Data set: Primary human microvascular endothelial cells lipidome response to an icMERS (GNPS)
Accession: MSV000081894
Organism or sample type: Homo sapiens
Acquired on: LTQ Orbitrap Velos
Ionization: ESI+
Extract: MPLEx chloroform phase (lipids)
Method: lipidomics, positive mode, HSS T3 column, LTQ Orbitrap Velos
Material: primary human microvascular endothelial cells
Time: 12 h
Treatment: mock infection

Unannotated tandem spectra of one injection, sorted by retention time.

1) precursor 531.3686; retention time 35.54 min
# M/Z | abundance (%)
513.4475 | 100
475.3221 | 82
474.2917 | 16
486.4561 | 11
457.4096 | 9
514.4865 | 9
512.8132 | 8
325.1586 | 7
419.3562 | 6
473.4679 | 5
485.4092 | 5
405.3818 | 4
403.3331 | 4
495.4930 | 4
443.3406 | 4
471.4044 | 4
489.5844 | 3
239.3037 | 3
503.4313 | 3
435.5293 | 3
496.5500 | 3
333.3240 | 2
320.3281 | 2
371.3304 | 2
151.1708 | 2
459.4247 | 2
418.3658 | 2
431.7720 | 2

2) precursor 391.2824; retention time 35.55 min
# M/Z | abundance (%)
149.0126 | 100
279.1380 | 89
113.1204 | 33
167.0141 | 21
261.1381 | 16
373.3978 | 12

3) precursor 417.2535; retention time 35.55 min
# M/Z | abundance (%)
361.1916 | 100
305.1292 | 64
249.0669 | 15
417.2538 | 6

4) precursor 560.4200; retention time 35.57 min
# M/Z | abundance (%)
473.3417 | 100
542.4772 | 81
543.3814 | 51
504.3489 | 36
503.3907 | 22
515.3392 | 21
541.5953 | 19
502.4277 | 16
417.3327 | 11
525.0981 | 11
475.4520 | 8
552.1099 | 8
514.6194 | 8
476.4010 | 6
448.4439 | 5
513.5737 | 5
472.7120 | 5
334.3452 | 5
281.2256 | 4
499.3178 | 4
500.5710 | 4
486.4205 | 4
498.3235 | 4
378.3646 | 4
297.2585 | 4
488.4776 | 4
528.6378 | 4
234.1978 | 4
387.1872 | 4
323.3092 | 3
544.2478 | 3
455.5452 | 3
365.3026 | 3
219.1785 | 3
233.0839 | 3
456.4466 | 3

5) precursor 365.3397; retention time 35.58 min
# M/Z | abundance (%)
113.0593 | 100
123.1165 | 93
109.1008 | 89
137.1322 | 77
365.3400 | 74
151.1477 | 71
95.0850 | 55
155.1064 | 50
165.1635 | 41
347.3296 | 39
137.0958 | 39
123.0801 | 36
127.0749 | 35
179.1428 | 35
141.0906 | 32
97.1007 | 32
151.1114 | 30
197.1531 | 28
165.1270 | 27
111.1164 | 27
169.1219 | 26
179.1791 | 24
319.3354 | 23
183.1377 | 21
207.1741 | 20
193.1583 | 20
111.0801 | 18
193.1943 | 18
221.1889 | 17
121.1008 | 14
149.1318 | 14
109.0645 | 14
239.2002 | 13
329.3190 | 13
211.1687 | 12
225.1842 | 12

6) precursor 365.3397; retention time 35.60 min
# M/Z | abundance (%)
347.3531 | 100
319.3572 | 33
281.2622 | 30
267.2543 | 22
225.1704 | 21
295.2722 | 21
239.2082 | 21
253.2640 | 17
309.2732 | 16
211.1507 | 16
291.2914 | 14
197.1406 | 14
183.1166 | 12
329.3689 | 11
169.1206 | 10
123.1055 | 10
207.1677 | 10
151.1358 | 10
137.1311 | 10
179.1480 | 10
193.1753 | 9
221.2270 | 9
165.1510 | 9
235.2333 | 8
249.2433 | 7
263.2590 | 7
155.1317 | 6
109.0994 | 6
141.1507 | 4
95.1142 | 4
307.3364 | 3
127.1111 | 3
277.2219 | 3
99.1043 | 3
113.1544 | 2

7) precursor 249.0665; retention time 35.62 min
# M/Z | abundance (%)
231.1856 | 100
165.2147 | 40
149.1633 | 27
137.1601 | 27
203.1455 | 23
179.2173 | 21
191.1937 | 20
123.0314 | 18
109.1382 | 18
175.2134 | 17
189.2066 | 13
187.1516 | 11
161.1735 | 11
221.2426 | 10
135.1335 | 8
139.1749 | 7
163.2134 | 6
107.1271 | 4
159.1396 | 4
232.1657 | 4
138.1483 | 3
177.9486 | 3
160.1527 | 3
205.1931 | 3

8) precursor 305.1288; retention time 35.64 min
# M/Z | abundance (%)
249.0757 | 100
287.2259 | 6

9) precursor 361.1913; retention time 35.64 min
# M/Z | abundance (%)
361.1918 | 100
305.1292 | 93
306.1327 | 80
249.0669 | 31
250.0701 | 15

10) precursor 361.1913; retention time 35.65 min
# M/Z | abundance (%)
306.1086 | 100
305.1212 | 53
250.1413 | 4
344.3203 | 3
345.2011 | 3

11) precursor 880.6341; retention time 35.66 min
# M/Z | abundance (%)
227.2000 | 100
255.2312 | 37
199.1688 | 35
283.2623 | 8
171.1375 | 8
111.0438 | 3

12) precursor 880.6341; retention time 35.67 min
# M/Z | abundance (%)
227.1482 | 100
255.1976 | 50
199.1324 | 23
863.6906 | 22
283.2864 | 21
793.6166 | 20
862.8795 | 8
794.6287 | 7
621.5203 | 4
821.6112 | 3
287.0981 | 2
359.2708 | 2
515.4231 | 2
844.7379 | 2
255.8516 | 2

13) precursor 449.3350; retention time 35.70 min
# M/Z | abundance (%)
431.4351 | 100
413.3888 | 10
430.7685 | 8
123.1425 | 8
389.2278 | 7
419.4778 | 7
393.3898 | 7
151.1525 | 6
432.4331 | 5
391.3801 | 5
403.4199 | 4
347.3335 | 4
109.0658 | 4
165.1724 | 4
307.2717 | 4
365.4200 | 3
337.3951 | 3
371.3033 | 3
309.3813 | 3
335.3510 | 3
193.2195 | 3
191.2339 | 3
211.2048 | 2
137.1425 | 2
279.2659 | 2
219.1791 | 2
227.2027 | 2
349.2979 | 2
141.1277 | 2
417.4666 | 2
404.3900 | 2
231.2406 | 2

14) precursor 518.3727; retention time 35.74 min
# M/Z | abundance (%)
417.2542 | 100
361.1915 | 64
473.3160 | 52
432.3383 | 23
431.3347 | 6
364.2774 | 4
488.3990 | 3
459.4148 | 2
363.2720 | 2
389.2839 | 2

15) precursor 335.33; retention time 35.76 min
# M/Z | abundance (%)
335.3326 | 100
123.1165 | 9
109.1009 | 9
167.1426 | 8
317.3197 | 7
191.1789 | 6
111.1163 | 6
125.0957 | 5
149.1321 | 5
97.1007 | 5
95.0850 | 5
137.1322 | 4
97.0642 | 3
121.1009 | 3
107.0851 | 3
163.1481 | 3
177.1628 | 3
125.1323 | 2
165.1636 | 2
139.1120 | 2
135.1164 | 2
151.1479 | 2
181.1584 | 2
277.2896 | 1
205.1937 | 1
233.2258 | 1
111.0799 | 1
209.1893 | 1
195.1738 | 1
219.2105 | 1
223.2074 | 1
207.2097 | 1
251.2379 | 1
291.3007 | 1
317.2720 | 1
153.1265 | 1

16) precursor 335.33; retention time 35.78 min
# M/Z | abundance (%)
317.3415 | 100
191.1812 | 34
167.1695 | 30
123.1365 | 20
109.0969 | 15
177.1373 | 13
149.1729 | 11
111.0870 | 10
251.2927 | 9
97.0855 | 9
205.2113 | 7
277.2734 | 7
209.2467 | 7
219.1859 | 5
121.1593 | 5
83.1144 | 4
179.2160 | 4
247.3025 | 4
265.3153 | 4
261.2541 | 4
235.1863 | 4
207.1912 | 3
279.1462 | 3
263.2982 | 3
153.1826 | 3
221.2674 | 2
157.0902 | 2

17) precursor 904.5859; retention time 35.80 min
# M/Z | abundance (%)
817.6401 | 100
886.8102 | 86
287.1136 | 53
283.3338 | 42
887.6782 | 41
874.6503 | 37
719.8135 | 33
227.1709 | 33
255.2660 | 32
645.6650 | 32
846.7620 | 24
818.5582 | 24
852.5987 | 24
311.2299 | 21
819.6434 | 20
869.0842 | 20
869.8142 | 19
605.7647 | 18
505.3324 | 17
841.8117 | 16
845.7325 | 16
813.6056 | 16
774.6850 | 15
635.5456 | 15
896.8281 | 14
606.6075 | 13
764.2827 | 13
806.5719 | 13
717.4858 | 12
702.6738 | 12
482.4232 | 12
741.9297 | 12
748.5919 | 12
810.7701 | 12
627.5676 | 12
577.6788 | 11

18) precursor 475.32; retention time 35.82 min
# M/Z | abundance (%)
419.2657 | 100
418.3268 | 35
363.2503 | 11
417.4093 | 5
457.4300 | 4
362.2618 | 4

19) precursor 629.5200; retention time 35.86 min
# M/Z | abundance (%)
629.5214 | 100
517.3961 | 44
431.3356 | 24
543.4603 | 9
475.3985 | 7
461.3340 | 3
487.3981 | 3
614.4980 | 2
363.2737 | 2
557.4770 | 1
500.4037 | 1
364.2812 | 1
556.4691 | 1

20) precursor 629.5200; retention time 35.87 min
# M/Z | abundance (%)
517.4437 | 100
431.4078 | 20
543.5174 | 14
487.4609 | 7
461.3756 | 5
364.3319 | 3
475.4711 | 2

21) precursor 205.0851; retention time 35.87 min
# M/Z | abundance (%)
149.1307 | 100
135.1154 | 77
121.0999 | 57
107.0853 | 43
196.9199 | 38
156.0484 | 35
188.7896 | 32

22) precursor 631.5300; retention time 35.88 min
# M/Z | abundance (%)
631.5275 | 100
518.3989 | 23
519.4017 | 22
432.3384 | 11
433.3416 | 7
476.4015 | 6
545.4667 | 5
431.3353 | 4
477.4041 | 4
517.3958 | 4
544.4639 | 4
475.3978 | 2
364.2772 | 2
462.3344 | 1
488.4010 | 1
489.4041 | 1
616.5051 | 1
463.3406 | 1
363.2718 | 1
558.4792 | 1
557.4688 | 1
365.2816 | 1
543.4602 | 1
501.4088 | 1
615.5017 | 1
445.3448 | 1
559.4864 | 1
502.4148 | 1

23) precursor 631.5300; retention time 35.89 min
# M/Z | abundance (%)
518.4880 | 100
519.4139 | 53
517.5269 | 22
432.3878 | 16
544.5455 | 13
545.5253 | 8
431.4460 | 7
433.3887 | 7
488.4830 | 6
476.4827 | 4
462.3969 | 4
489.4724 | 3
364.3437 | 3
365.3145 | 2
477.4686 | 2
475.4752 | 2

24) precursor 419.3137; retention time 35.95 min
# M/Z | abundance (%)
275.1024 | 100
127.1058 | 84
293.1850 | 28
85.1022 | 26
363.1961 | 21
401.4410 | 14
113.0700 | 12
261.1287 | 12
289.0748 | 10
141.1174 | 10
71.0782 | 9
279.1187 | 6
148.9868 | 6
362.2492 | 6
307.2486 | 5
99.1351 | 3
167.0463 | 2

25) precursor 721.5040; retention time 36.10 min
# M/Z | abundance (%)
703.6216 | 100
663.4235 | 61
184.0323 | 45
704.4955 | 39
606.5317 | 35
665.4114 | 32
685.7386 | 28
661.5503 | 28
589.4607 | 23
580.3843 | 20
702.6374 | 19
459.2196 | 16
587.5894 | 15
709.7638 | 14
641.5605 | 13
686.8005 | 13
466.5447 | 13
363.3452 | 13
493.2789 | 12
475.2830 | 12
365.4455 | 12
646.9796 | 12
701.2932 | 12
647.7012 | 12
262.2793 | 12
549.5219 | 11
477.3757 | 11
605.6005 | 11
623.3743 | 11
364.2083 | 11
662.6046 | 10
447.5186 | 10
345.3517 | 10
485.3226 | 9
418.9753 | 9
461.3485 | 9

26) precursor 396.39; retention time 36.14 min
# M/Z | abundance (%)
378.3743 | 100
354.3589 | 46
368.3563 | 25
327.2378 | 25
379.4139 | 19
360.4394 | 16
323.3897 | 15
338.2928 | 12
298.2940 | 11
350.4242 | 10
270.0930 | 10
337.4058 | 10
336.3902 | 9
352.4305 | 9
364.4500 | 8
95.0484 | 7
340.3619 | 7
123.1346 | 6
151.1337 | 6
109.1471 | 6
351.3345 | 5
366.4216 | 5
124.1238 | 5
137.1359 | 4
355.3167 | 4
361.4083 | 4
233.2439 | 4
192.1526 | 4
97.1262 | 4
125.1389 | 3
211.1703 | 3
297.3217 | 3
249.2026 | 3
166.2152 | 3
139.1367 | 3
242.2325 | 3

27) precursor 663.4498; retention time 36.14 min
# M/Z | abundance (%)
439.2017 | 100
495.2641 | 63
383.1394 | 28
551.3275 | 16
327.0764 | 3

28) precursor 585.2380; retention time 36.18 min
# M/Z | abundance (%)
568.3004 | 100
567.5309 | 40
211.1628 | 24
339.9796 | 13
529.4440 | 7
475.3633 | 5
441.3701 | 4
419.2850 | 4

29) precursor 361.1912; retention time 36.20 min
# M/Z | abundance (%)
361.1915 | 100
305.1291 | 81
249.0668 | 21

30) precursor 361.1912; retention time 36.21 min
# M/Z | abundance (%)
305.0950 | 100
306.1760 | 2
249.1591 | 2

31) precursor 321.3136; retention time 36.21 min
# M/Z | abundance (%)
321.3141 | 100
303.3040 | 19
97.1007 | 11
95.0850 | 8
109.1008 | 8
111.1164 | 7
123.1165 | 6
135.1166 | 6
149.1321 | 5
121.1008 | 4
137.1322 | 3
125.1320 | 3
163.1479 | 3
111.0801 | 2
265.0619 | 2
151.1478 | 2
177.1633 | 2
97.0643 | 2
191.1788 | 1
125.0957 | 1
219.2103 | 1
107.0851 | 1
165.1637 | 1
139.1112 | 1
205.1949 | 1
93.0693 | 1
247.2418 | 1
221.2257 | 1
113.0958 | 1
99.0798 | 1
251.2363 | 1
153.1274 | 1
233.2263 | 1
207.2100 | 1
237.2215 | 1
209.1890 | 1

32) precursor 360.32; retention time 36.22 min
# M/Z | abundance (%)
360.3230 | 100
305.1293 | 22
249.0677 | 4
165.1600 | 1
248.2170 | 1
230.8925 | 1
133.9329 | 1
91.8877 | 1
167.1878 | 1
352.3259 | 1
274.9643 | 1

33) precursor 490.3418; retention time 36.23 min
# M/Z | abundance (%)
378.1898 | 100
377.1869 | 42
434.2527 | 35
322.1276 | 18
321.1236 | 10
485.0267 | 3
97.0657 | 3
361.9006 | 3
389.6650 | 3
424.0292 | 3
109.1013 | 3
354.8705 | 3
159.8883 | 2
134.1069 | 2
226.8049 | 2

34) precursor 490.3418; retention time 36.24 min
# M/Z | abundance (%)
434.2827 | 100
433.2506 | 18
472.4644 | 18
473.3927 | 17
378.2136 | 10
455.3233 | 3
454.5513 | 2
377.3210 | 2

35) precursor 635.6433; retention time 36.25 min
# M/Z | abundance (%)
523.2592 | 100
467.1954 | 32
579.3210 | 13
373.1566 | 12
184.0734 | 6
411.1304 | 5
429.2172 | 4
495.2242 | 3
532.1279 | 3
439.1573 | 3
544.9440 | 3
135.0826 | 3
441.1236 | 3
423.7877 | 2
178.9100 | 2
264.9970 | 2
381.0062 | 2
115.0545 | 2
406.9406 | 2
387.9415 | 2
99.0080 | 2

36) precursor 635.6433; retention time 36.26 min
# M/Z | abundance (%)
579.3134 | 100
338.3354 | 52
580.2844 | 23
618.5292 | 17
523.3140 | 14
617.4935 | 10
429.3451 | 6
524.3077 | 4
512.5743 | 4
575.4877 | 4
603.5806 | 3
599.5984 | 3
577.7197 | 3
531.9786 | 2
547.4156 | 2

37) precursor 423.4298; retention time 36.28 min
# M/Z | abundance (%)
405.4039 | 100
99.0931 | 75
140.1115 | 72
155.1563 | 42
367.3256 | 37
350.3591 | 22
377.4633 | 14
406.3991 | 12
284.2773 | 9
387.4615 | 8
137.1293 | 7
349.3586 | 6
109.0811 | 5
95.0716 | 5
335.3265 | 4
153.0637 | 4
265.1701 | 3
395.4353 | 3
183.1787 | 3
337.4161 | 3
193.1833 | 3
251.2251 | 3
321.3865 | 3
139.1781 | 3
125.0808 | 3
279.2696 | 3
307.3128 | 3
255.2682 | 2
185.1569 | 2
249.2236 | 2
195.1783 | 2
379.4317 | 2

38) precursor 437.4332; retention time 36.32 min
# M/Z | abundance (%)
109.1008 | 100
97.1006 | 74
111.1164 | 73
151.1477 | 71
123.1165 | 70
137.1321 | 53
95.0850 | 44
125.1320 | 29
191.1790 | 21
165.1633 | 21
127.1113 | 18
149.1321 | 16
193.1949 | 15
179.1791 | 10
419.3864 | 10
177.1633 | 9
139.1477 | 7
233.2257 | 7
135.1166 | 7
121.1009 | 7
207.2107 | 6
163.1477 | 6
205.1946 | 5
391.3923 | 5
153.1639 | 4
107.0849 | 4
167.1426 | 4
221.2267 | 3
141.1272 | 3
275.2730 | 3
154.1225 | 3
401.4122 | 2
125.0963 | 2
235.2404 | 2
153.0910 | 2
277.2893 | 2

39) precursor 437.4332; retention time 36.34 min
# M/Z | abundance (%)
419.4001 | 100
151.1746 | 64
193.1606 | 52
109.0841 | 51
401.4438 | 51
123.1036 | 44
137.1126 | 38
125.0941 | 32
165.1719 | 32
111.0938 | 30
179.1968 | 28
95.0843 | 27
437.4278 | 23
392.3353 | 22
139.1250 | 21
191.1531 | 20
97.0972 | 20
275.2733 | 19
420.3926 | 19
393.4284 | 18
153.1314 | 17
391.4075 | 16
207.2060 | 15
377.3501 | 15
277.2935 | 15
233.2415 | 15
249.2491 | 9
381.1598 | 9
293.3251 | 8
127.1481 | 8
167.1627 | 7
219.1919 | 7
263.2819 | 6
205.1898 | 5
291.3573 | 4
209.0777 | 4

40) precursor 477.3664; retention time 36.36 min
# M/Z | abundance (%)
459.5035 | 100
421.3738 | 18
460.3892 | 11
441.4289 | 10
193.1677 | 6
420.3758 | 6
458.4332 | 5
431.4151 | 5
300.3513 | 3
137.1203 | 3
251.2926 | 3
233.2678 | 3
417.4126 | 3
335.3795 | 3
249.1606 | 3
293.3590 | 2
265.2589 | 2
177.1609 | 2
333.2918 | 2
